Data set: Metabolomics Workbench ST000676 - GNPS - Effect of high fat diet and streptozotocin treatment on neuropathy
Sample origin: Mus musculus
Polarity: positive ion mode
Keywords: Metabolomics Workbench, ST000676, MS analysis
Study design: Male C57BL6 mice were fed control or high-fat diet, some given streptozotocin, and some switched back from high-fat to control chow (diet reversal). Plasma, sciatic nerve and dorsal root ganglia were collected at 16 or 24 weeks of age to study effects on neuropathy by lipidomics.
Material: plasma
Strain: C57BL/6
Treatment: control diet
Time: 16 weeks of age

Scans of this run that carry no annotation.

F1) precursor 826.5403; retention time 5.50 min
(184.073,1.6);
(643.473,10.7);
(767.470,11.0);
(808.583,7.6);
(826.542,100.0)

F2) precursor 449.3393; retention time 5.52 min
(59.062,54.8);
(166.094,0.8);
(431.383,11.5);
(449.340,100.0)

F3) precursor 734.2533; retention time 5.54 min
(184.072,5.1);
(185.073,1.1);
(557.162,1.2);
(593.456,1.1);
(616.176,100.0);
(631.428,1.6);
(674.169,1.7);
(674.227,19.5)

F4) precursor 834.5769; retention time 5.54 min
(184.075,8.7);
(313.273,27.0);
(385.277,7.2);
(427.383,8.3);
(489.304,4.8);
(641.507,8.1);
(649.519,100.0);
(693.452,11.1);
(752.521,53.7);
(776.526,10.3);
(776.573,13.5);
(817.456,4.8);
(817.563,6.1);
(826.523,5.4)

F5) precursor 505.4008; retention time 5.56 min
(59.063,41.4);
(115.091,3.2);
(149.024,4.4);
(167.068,10.0);
(209.078,4.3);
(219.166,9.3);
(371.306,5.7);
(415.339,12.0);
(427.351,3.0);
(427.361,10.6);
(447.394,4.7);
(470.397,14.3);
(487.393,7.3);
(505.404,100.0)

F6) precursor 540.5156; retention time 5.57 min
(59.063,19.3);
(88.115,5.4);
(453.420,6.6);
(464.437,1.9);
(523.421,13.3);
(540.517,100.0)

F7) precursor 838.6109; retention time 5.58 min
(184.073,10.7);
(625.517,1.3);
(649.531,2.0);
(780.557,100.0);
(820.625,1.1);
(838.608,37.6)

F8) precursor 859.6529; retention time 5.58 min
(184.074,2.7);
(301.146,2.0);
(413.268,100.0);
(469.365,17.1);
(674.516,1.4);
(752.548,1.9);
(776.532,3.3);
(777.522,7.4);
(801.595,2.8);
(804.548,2.4);
(805.580,1.3);
(826.538,1.9);
(827.537,1.2);
(827.562,1.8)

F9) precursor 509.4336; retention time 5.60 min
(59.062,30.6);
(119.026,3.9);
(151.076,2.6);
(165.090,2.2);
(265.184,2.6);
(279.195,3.6);
(301.142,6.9);
(307.239,1.7);
(373.317,2.6);
(391.307,4.2);
(409.326,2.5);
(409.341,2.3);
(451.383,18.9);
(509.430,100.0)

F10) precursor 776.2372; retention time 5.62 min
(184.072,30.1);
(281.049,7.2);
(341.017,6.4);
(355.071,16.1);
(371.102,19.7);
(429.089,9.9);
(445.122,11.5);
(503.111,7.0);
(593.456,62.8);
(717.451,64.9);
(730.544,100.0);
(731.547,17.2);
(741.203,8.2);
(776.239,67.3)

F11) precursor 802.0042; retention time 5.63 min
(184.073,5.4);
(203.142,2.8);
(219.174,100.0);
(220.177,19.7);
(597.495,1.4);
(619.473,11.8);
(728.463,1.5);
(743.465,12.3);
(776.522,2.8);
(777.528,2.0);
(780.561,1.2);
(781.565,1.9);
(784.528,8.5);
(785.533,10.2)

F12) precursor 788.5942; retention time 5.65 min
(184.072,12.4);
(730.541,100.0);
(770.616,1.3);
(788.588,45.6)
